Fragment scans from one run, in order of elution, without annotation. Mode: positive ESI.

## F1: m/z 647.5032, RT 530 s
197.0759 (5), 235.0508 (5), 291.1161 (8), 347.1769 (18), 441.2887 (21), 479.2685 (8), 591.3935 (12), 612.5921 (100)

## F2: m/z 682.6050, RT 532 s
383.3046 (19), 383.3284 (38), 409.3331 (100), 577.5023 (8), 646.6556 (8), 664.6550 (100), 665.4586 (25)

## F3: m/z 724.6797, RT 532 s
83.0887 (6), 100.1132 (46), 581.3600 (17), 608.3834 (11), 664.4548 (7), 664.5240 (15), 706.6996 (4), 707.5052 (88), 707.5479 (4), 724.6849 (100)

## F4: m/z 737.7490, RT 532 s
88.1129 (20), 264.2666 (5), 282.2681 (1), 431.2791 (1), 432.2861 (1), 579.5385 (3), 614.6155 (2), 632.6302 (25), 650.6442 (7), 684.5551 (1), 702.5754 (5), 720.5157 (2), 720.5829 (1), 737.7460 (100)

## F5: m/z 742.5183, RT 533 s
184.0696 (11), 352.3570 (4), 599.4980 (100), 627.5132 (5)

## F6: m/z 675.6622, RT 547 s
360.3516 (21), 640.6271 (100), 658.6378 (3), 675.6631 (13)

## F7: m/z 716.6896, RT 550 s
59.0623 (17), 88.1122 (1), 445.1996 (1), 575.5056 (1), 601.5220 (1), 601.5447 (1), 609.2594 (2), 699.5990 (1), 714.4213 (1), 716.6887 (100)

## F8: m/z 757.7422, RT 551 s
83.0866 (2), 100.1125 (27), 337.2401 (3), 338.2430 (3), 697.5922 (10), 757.7419 (100)

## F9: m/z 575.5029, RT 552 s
59.0588 (1), 67.0540 (2), 100.1083 (2), 123.0813 (1), 558.3985 (1), 575.5025 (100)

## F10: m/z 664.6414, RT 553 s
89.0608 (2), 133.0853 (5), 147.0819 (2), 165.0888 (2), 177.1131 (4), 221.1380 (2), 233.1923 (4), 235.1327 (2), 265.1663 (1), 277.2162 (8), 279.1587 (2), 321.2435 (2), 353.2251 (2), 366.3636 (2), 491.2777 (2), 495.2612 (2), 496.2747 (3), 535.3247 (3), 552.3317 (3), 608.3939 (3), 647.4349 (45), 664.6459 (100)

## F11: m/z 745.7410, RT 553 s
88.0767 (7), 88.1130 (25), 184.0658 (2), 185.0838 (1), 604.5371 (5), 646.5888 (1), 745.7328 (100)

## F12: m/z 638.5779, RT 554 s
565.2391 (12), 565.2616 (9), 621.3089 (100), 638.5826 (10)

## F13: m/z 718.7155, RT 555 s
59.0626 (77), 60.0627 (5), 60.0813 (22), 60.0896 (6), 100.1110 (5), 184.0727 (89), 185.0742 (27), 577.5032 (30), 603.5317 (100), 640.6286 (24), 641.6353 (24), 701.4297 (8), 701.5183 (16)

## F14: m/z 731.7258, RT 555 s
74.0955 (9), 88.1110 (4), 184.0715 (100), 311.2881 (11), 340.2940 (3), 340.3074 (6), 360.3546 (14), 393.3003 (4), 640.6291 (84), 658.6349 (12)

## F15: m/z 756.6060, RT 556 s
100.1128 (2), 184.0744 (3), 337.2432 (17), 365.1413 (1), 397.2886 (2), 416.3099 (3), 696.5850 (29), 756.6055 (100)

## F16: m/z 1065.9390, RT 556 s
149.0252 (16), 167.0298 (3), 261.1459 (8), 279.1573 (3), 279.1647 (4), 360.3533 (5), 391.2841 (100), 640.6269 (91), 658.6730 (4), 675.6680 (35), 680.6141 (7), 1065.9338 (18)

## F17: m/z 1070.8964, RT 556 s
413.2662 (79), 436.3130 (3), 635.5397 (4), 663.4409 (5), 678.4708 (3), 680.4841 (4), 680.6214 (100), 1070.8861 (53)

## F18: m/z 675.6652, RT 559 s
360.3501 (17), 640.6263 (100), 658.6372 (3), 675.6643 (13)

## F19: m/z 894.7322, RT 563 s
83.0864 (1), 100.1128 (12), 807.5812 (1), 894.7312 (100)

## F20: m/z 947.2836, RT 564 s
59.0608 (4), 59.0712 (4), 184.0715 (2), 947.2844 (100)

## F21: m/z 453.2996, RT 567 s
88.1119 (17), 197.0752 (39), 197.0834 (6), 393.1566 (17), 453.3015 (100)

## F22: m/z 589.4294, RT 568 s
149.1336 (1), 182.0552 (1), 187.1522 (1), 197.0797 (17), 217.2015 (1), 237.1107 (3), 271.2362 (1), 313.2278 (1), 589.4221 (100)

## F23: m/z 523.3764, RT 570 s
133.1414 (3), 197.0782 (3), 275.1290 (15), 355.2218 (8), 523.3841 (100)

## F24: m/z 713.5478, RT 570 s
135.1177 (1), 151.0733 (1), 161.1307 (1), 197.0794 (18), 299.2775 (4), 325.2989 (4), 439.3678 (1), 440.3846 (4), 468.4054 (1), 537.3904 (1), 653.3259 (6), 713.5494 (100)

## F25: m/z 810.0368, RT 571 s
88.1114 (34), 184.0703 (25), 184.0824 (50), 185.0876 (33), 750.5118 (100)

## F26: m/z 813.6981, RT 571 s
121.0985 (4), 123.1174 (4), 135.1186 (4), 149.1320 (6), 177.1626 (3), 181.0845 (3), 189.1653 (3), 197.0802 (100), 198.0840 (17), 203.1791 (4), 231.1014 (3), 237.1111 (8), 238.1140 (4), 251.1260 (4), 263.1249 (5), 536.3885 (4), 646.4812 (4), 714.5627 (5), 764.6056 (3), 778.6107 (10), 795.6176 (6), 796.6284 (97)

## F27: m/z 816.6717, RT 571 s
184.0735 (70), 185.0818 (8), 197.0752 (20), 199.0806 (18), 519.4282 (26), 675.5305 (7), 749.4662 (16), 758.5673 (20), 758.6051 (16), 773.5140 (8), 799.6329 (41), 816.6700 (100)

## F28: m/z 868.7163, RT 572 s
74.1011 (3), 184.0770 (5), 439.3737 (12), 467.3734 (27), 577.5146 (33), 683.5807 (5), 781.5427 (5), 783.5760 (16), 810.6182 (11), 868.7081 (100)

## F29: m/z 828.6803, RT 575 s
163.1471 (1), 211.0954 (26), 577.5117 (1), 613.5681 (4), 623.4984 (2), 645.4833 (22), 768.5062 (1), 769.4769 (24), 811.6619 (1), 828.6846 (100)

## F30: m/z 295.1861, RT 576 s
84.0814 (10), 114.9525 (12), 174.0119 (29), 175.1084 (14), 216.8902 (48), 234.8967 (100), 235.0243 (17), 235.0643 (8), 276.8923 (54), 276.9012 (18)

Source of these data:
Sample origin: Rattus norvegicus
This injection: strain: high capacity runner (HCR); treatment: rest (no exercise); material: isolated skeletal muscle mitochondria (gastrocnemius); method: positive mode
Dataset: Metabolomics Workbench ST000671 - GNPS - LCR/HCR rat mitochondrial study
